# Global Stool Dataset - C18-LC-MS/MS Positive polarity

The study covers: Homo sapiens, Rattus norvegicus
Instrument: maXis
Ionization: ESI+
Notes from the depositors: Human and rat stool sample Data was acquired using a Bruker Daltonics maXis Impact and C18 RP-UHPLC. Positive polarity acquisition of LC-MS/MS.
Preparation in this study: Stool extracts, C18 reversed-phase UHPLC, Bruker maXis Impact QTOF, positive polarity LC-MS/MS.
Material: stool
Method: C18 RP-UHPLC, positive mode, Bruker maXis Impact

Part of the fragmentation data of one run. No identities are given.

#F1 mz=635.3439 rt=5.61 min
Low abundance | 591.3043; 512.2661; 468.2438; 467.2326; 447.2132; 407.2132; 406.2102; 405.2056; 392.1950; 386.1806; 359.1609; 358.1528; 349.2075; 343.1652; 313.1574; 299.1365; 180.1007; 166.0849; 124.0755
Less abundant | 590.3027; 589.3005; 511.2625; 510.2578; 466.2292; 465.2229; 464.2179; 421.2345; 389.1992; 389.1487; 388.1949; 357.1440; 348.2060; 301.1555
Abundant | 387.1911

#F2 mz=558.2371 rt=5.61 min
Low abundance | 343.1626; 182.1060; 166.0868; 156.0120
Less abundant | 304.1729; 303.1692; 181.1051; 124.0760
Abundant | 180.1019

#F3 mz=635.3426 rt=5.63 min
Low abundance | 635.3497; 591.3054; 590.3019; 512.2620; 467.2377; 456.1047; 422.2455; 406.2126; 405.2009; 389.1909; 386.1827; 362.2171; 359.1581; 344.1718; 339.1293; 303.1675; 208.0998; 180.1040; 156.0780; 124.0758
Less abundant | 589.2990; 511.2655; 510.2583; 466.2290; 465.2222; 464.2172; 421.2373; 392.1974; 388.1945; 358.1528; 357.1451; 348.2068; 343.1628; 301.1531; 299.1388
Abundant | 387.1894

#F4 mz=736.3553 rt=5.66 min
Less abundant | 736.3575; 612.2678; 611.2704; 593.2552; 592.3190; 487.1922; 486.1880; 470.1624; 469.1610; 468.1762; 467.2393; 466.2330; 447.1891; 425.1696; 381.1826; 375.1907; 344.1675; 323.1220; 322.1093; 307.1250; 306.0976; 305.1110; 303.0994; 301.1534; 291.1694; 278.1013; 262.1064; 251.1098; 232.0988; 180.1018; 166.0858
Abundant | 591.3173; 446.1907; 343.1642; 321.1076; 250.1070

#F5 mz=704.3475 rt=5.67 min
Less abundant | 578.2434; 512.2163; 466.2306; 464.2127; 456.2119; 442.2391; 440.7260; 429.1696; 421.7342; 420.2002; 344.1701; 301.1547; 299.1429; 278.1568; 277.1549; 214.0953; 200.1406; 198.1275; 170.0578; 168.0984; 138.0868
Abundant | 702.3174; 591.3094; 458.2252; 343.1653; 304.1705; 303.1679; 284.1373; 277.1139; 249.1587; 180.1008; 166.0839; 159.0928; 136.0752; 124.0785; 120.0763

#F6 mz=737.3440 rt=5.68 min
Less abundant | 612.2616; 611.2684; 592.3194; 576.2327; 550.2592; 487.1847; 486.1855; 470.1635; 469.1620; 468.2449; 468.1773; 467.2421; 466.2323; 447.1821; 446.1912; 425.1700; 381.1774; 375.1895; 344.1672; 323.1217; 322.1035; 306.0956; 305.1120; 303.1692; 303.0972; 301.1533; 291.1700; 262.1072; 251.1109; 232.0958; 180.1013; 166.0856
Abundant | 591.3157; 343.1653; 321.1081; 250.1069

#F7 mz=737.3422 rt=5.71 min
Less abundant | 735.3708; 612.2588; 611.2703; 594.2488; 592.3209; 550.2523; 488.1890; 487.1866; 486.1830; 470.1629; 469.1608; 468.1726; 467.2398; 466.2314; 451.1461; 447.1819; 446.1935; 425.1693; 381.1800; 375.1927; 344.1671; 322.0998; 304.1752; 303.1691; 303.0953; 301.1550; 291.1701; 262.1072; 251.1085; 232.0964; 180.1018; 166.0854
Abundant | 591.3177; 343.1644; 321.1062; 250.1065

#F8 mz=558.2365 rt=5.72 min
Low abundance | 487.3304; 438.2004; 432.1334; 421.7261; 345.1411; 334.1705; 329.1247; 301.1483; 289.1540; 287.1394; 273.1340; 267.0992; 260.1063; 259.1091; 242.1015; 233.1593; 232.1006; 225.0994; 192.1035; 182.1083; 170.0591; 162.1381; 162.0919; 159.0956; 156.0120; 152.0755; 138.0918; 129.1072; 110.0716
Less abundant | 343.1621; 304.1728; 303.1689; 181.1043; 166.0854; 124.0761
Abundant | 180.1017

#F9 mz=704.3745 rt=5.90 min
Low abundance | 702.3705; 594.3278; 469.2487; 468.2441; 456.2500; 452.1826; 339.1711; 303.1714; 301.1526; 289.1303; 277.1147; 229.1543; 166.0835
Less abundant | 593.3191; 577.2739; 467.2374; 466.2327; 345.1681; 344.1683; 180.1009
Abundant | 592.3185; 591.3171; 343.1648

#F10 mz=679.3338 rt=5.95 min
Low abundance | 518.2293; 467.2390; 412.1581; 411.1542; 385.1737; 318.1863; 180.1044
Less abundant | 591.3157; 554.2471; 536.2421; 493.2496; 492.2496; 466.2307; 430.1721; 429.1641; 389.1689; 367.1627; 357.1809; 344.1671; 343.1651; 327.1678; 317.1847; 302.1570; 293.0318; 291.1705; 291.0319; 266.1014; 264.0854; 248.0902; 220.0953; 204.1013; 193.1037; 166.0863; 124.0770
Abundant | 301.1535; 192.1012

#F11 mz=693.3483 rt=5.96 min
Low abundance | 593.3286; 569.2636; 550.2555; 507.2687; 468.2508; 467.2425; 443.1821; 425.1646; 342.1926; 332.2001; 317.1763; 303.1656; 292.0397; 291.1659; 234.1114; 180.0994; 158.9759; 124.0739
Less abundant | 592.3181; 591.3156; 568.2640; 506.2633; 466.2314; 444.1815; 381.1801; 344.1694; 341.1874; 331.2002; 302.1581; 301.1537; 293.0310; 291.0338; 218.1174; 207.1190
Abundant | 343.1640; 206.1169

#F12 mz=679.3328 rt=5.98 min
Less abundant | 591.3181; 555.2488; 554.2465; 536.2365; 518.2274; 493.2497; 492.2486; 467.2328; 430.1690; 429.1647; 412.1635; 411.1517; 391.1816; 389.1699; 385.1758; 367.1660; 357.1798; 344.1662; 327.1703; 317.1838; 302.1578; 291.1707; 291.0323; 266.0999; 265.0879; 264.0861; 248.0923; 220.0969; 193.1045; 180.1019; 166.0862; 124.0757
Abundant | 343.1642; 301.1536; 204.1010; 192.1012

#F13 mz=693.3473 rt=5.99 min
Low abundance | 569.2619; 445.1852; 403.1861; 383.1939; 332.2025; 219.1210; 210.1096; 166.0844
Less abundant | 592.3217; 591.3162; 568.2607; 550.2595; 507.2689; 506.2603; 467.2391; 466.2324; 444.1866; 443.1838; 425.1705; 381.1751; 353.2383; 344.1662; 341.1840; 331.2014; 302.1587; 301.1531; 293.0324; 291.0316; 279.1343; 262.1090; 234.1109; 218.1160; 207.1201; 180.0997
Abundant | 343.1636; 206.1169

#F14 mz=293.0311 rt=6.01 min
Less abundant | 282.1381; 275.1768; 275.0054; 238.0546; 230.1927; 223.1225; 222.1429; 218.0586; 215.1020; 213.0871; 198.0799; 196.0789; 193.1012; 192.0833; 189.1305; 181.0373; 180.0961; 167.0860; 163.0850; 162.9732; 151.1095; 151.0700; 149.0943; 145.0960; 145.0633; 131.0478; 130.0462; 121.0629; 119.0844; 107.0516; 106.0641; 105.0679
Abundant | 256.0468; 166.0856; 160.9727; 158.9750

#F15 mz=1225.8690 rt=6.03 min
Low abundance | 800.5735; 375.2792; 357.2694; 337.2522
Less abundant | 818.5848; 817.5830; 799.5714; 392.2871; 391.2845; 356.2665
Abundant | 374.2774; 373.2754; 355.2646

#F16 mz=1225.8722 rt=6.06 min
Low abundance | 800.5742; 781.5616; 373.9067; 357.2700
Less abundant | 818.5862; 817.5838; 799.5716; 392.2873; 375.2798; 337.2523
Abundant | 391.2849; 374.2778; 373.2763; 356.2669; 355.2654

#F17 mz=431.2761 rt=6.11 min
Less abundant | 429.3152; 429.2588; 411.2240; 394.2116; 368.2176; 343.2236; 343.1654; 314.1379; 307.1287; 274.1249; 273.1818; 270.1123; 267.1699; 255.2074; 242.1215; 228.1028; 223.1366; 213.1717; 207.1352; 187.1444; 185.1265; 182.0971; 180.1030; 175.1184; 173.1293; 166.0868; 162.1110; 160.0825; 159.1169; 146.0262; 144.0447; 143.0838; 141.0655; 131.0865; 100.0209
Abundant | 431.2748

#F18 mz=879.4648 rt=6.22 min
Low abundance | 757.3879; 756.3905; 754.3726; 591.3148; 509.2427; 440.2342; 407.2812; 390.2677; 389.2713; 374.2746; 371.2563; 357.2779; 355.2607; 277.0341; 275.0392
Less abundant | 877.4474; 755.3840; 633.3191; 632.3149; 630.2982; 629.2964; 508.2395; 507.2357; 373.2732
Abundant | 879.4632; 631.3121

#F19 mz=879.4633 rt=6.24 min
Low abundance | 877.4487; 757.3998; 756.3835; 755.3854; 630.3007; 629.2936; 509.2467; 506.2262; 374.2737; 371.2540; 355.2607; 261.1822
Less abundant | 633.3187; 508.2401; 507.2361; 373.2726
Abundant | 879.4634; 632.3137; 631.3115

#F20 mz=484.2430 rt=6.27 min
Low abundance | 484.2426; 466.2382; 465.2708; 441.3406; 359.2176; 344.1570; 341.1478; 315.1441; 304.0606; 302.0498; 271.1400; 271.1066; 262.0490; 241.1367; 230.1143; 191.1079; 184.1098; 184.0763; 180.1004; 173.1272; 167.0876; 162.0902; 145.1066; 130.0620; 124.0738; 105.0697; 91.0561
Less abundant | 361.1682; 360.1631; 346.1482; 345.1426; 343.1660; 299.1352; 285.1192; 166.0862
Abundant | 359.1596

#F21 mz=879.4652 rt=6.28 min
Low abundance | 877.4454; 756.3898; 755.3875; 634.3210; 509.2435; 507.2352; 506.2286
Less abundant | 633.3198; 508.2430
Abundant | 879.4653; 632.3153; 631.3130

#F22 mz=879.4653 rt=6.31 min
Low abundance | 756.3929; 755.3875; 509.2455; 507.2343; 506.2275
Less abundant | 633.3193; 508.2422
Abundant | 879.4646; 632.3156; 631.3128

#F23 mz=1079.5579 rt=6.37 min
Low abundance | 605.2950; 592.3193; 589.3016; 468.2174; 343.1638; 305.1504; 293.1772; 168.0980; 167.0883; 148.0747
Less abundant | 609.3201; 608.3149; 591.3140; 482.2258; 303.1693; 292.1725; 273.1595
Abundant | 607.3111; 291.1696; 166.0858

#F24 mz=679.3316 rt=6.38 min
Less abundant | 631.3101; 554.2529; 509.2486; 508.2429; 466.2393; 441.2381; 431.7279; 431.2298; 430.1716; 429.1630; 390.1726; 389.1723; 377.6924; 369.1884; 367.1669; 357.1818; 344.1665; 317.1864; 302.1579; 291.1700; 277.0374; 275.0378; 266.1009; 264.0875; 222.1126; 218.0800; 204.1002; 166.0848; 125.0823; 110.0575
Abundant | 440.7369; 440.2354; 343.1643; 301.1539; 192.1011; 124.0760

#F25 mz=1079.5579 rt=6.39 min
Low abundance | 609.3179; 592.3167; 589.3008; 483.2275; 293.1796; 274.1649; 167.0894; 148.0742
Less abundant | 608.3131; 591.3153; 482.2268; 292.1726; 273.1601
Abundant | 607.3121; 291.1694; 166.0856

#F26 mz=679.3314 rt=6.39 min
Less abundant | 632.3135; 631.3119; 554.2444; 509.2457; 508.2455; 507.2378; 493.2527; 492.2484; 441.2404; 431.2307; 429.1633; 422.7265; 390.1765; 389.1692; 378.1905; 377.6906; 369.1877; 367.1650; 358.1881; 357.1810; 344.1668; 317.1833; 291.1682; 275.0361; 264.0860; 222.1126; 193.1062; 180.1013; 125.0835
Abundant | 440.7357; 440.2362; 343.1635; 301.1522; 192.1011; 166.0863; 124.0756

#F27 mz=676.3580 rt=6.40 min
Less abundant | 554.2476; 509.2578; 508.2397; 507.2359; 492.2489; 441.7409; 441.2387; 431.7319; 431.2299; 430.1816; 429.1626; 425.1687; 389.1705; 385.1782; 378.1934; 377.6904; 369.6971; 368.6874; 367.1657; 359.6817; 357.1843; 343.1638; 327.1689; 301.1530; 265.0956; 264.0862; 180.1057; 166.0840; 158.9759
Abundant | 632.3160; 631.3116; 440.7367; 440.2341; 192.1013; 125.0825; 124.0752

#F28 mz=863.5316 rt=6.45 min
Low abundance | 468.2250; 467.2359; 454.2591; 453.2979; 437.2506; 418.3364; 399.3221; 375.2774; 373.3309; 355.3214; 319.2450; 301.1513; 261.1855; 260.9305; 245.1498; 227.1777; 213.1646; 203.1843; 187.1446; 180.1017; 175.1496; 159.1169; 147.1203; 133.1003
Less abundant | 591.3148; 374.2785; 357.2730; 343.2650; 343.1642; 337.2519; 303.1679; 235.1682; 166.0857
Abundant | 373.2719; 356.2648; 355.2622

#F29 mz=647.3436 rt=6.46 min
Less abundant | 647.3480; 631.3058; 591.3171; 525.2866; 524.2649; 506.2486; 504.2492; 480.2523; 441.2311; 440.7420; 440.2360; 409.2633; 400.1924; 398.1801; 386.1877; 381.1781; 357.1764; 356.1618; 355.2624; 355.1649; 353.1856; 349.1421; 343.1609; 325.1528; 303.1696; 301.1513; 263.1538; 232.0979; 180.0999; 166.0849; 125.0840; 124.0760
Abundant | 523.2638; 522.2589; 399.1885; 397.1742

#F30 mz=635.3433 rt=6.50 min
Less abundant | 619.2760; 563.2473; 508.2501; 492.2490; 490.2342; 464.2230; 455.3515; 431.1836; 413.1619; 385.1773; 371.1577; 369.1778; 368.1664; 367.1639; 348.1892; 347.1950; 346.1806; 343.1611; 328.1638; 303.1660; 302.1587; 299.1356; 224.0905; 223.1135; 222.1108; 221.1007; 192.1013; 180.1004; 167.0912; 164.0696; 124.0729
Abundant | 345.1794; 301.1544; 220.0967; 204.1020; 166.0865
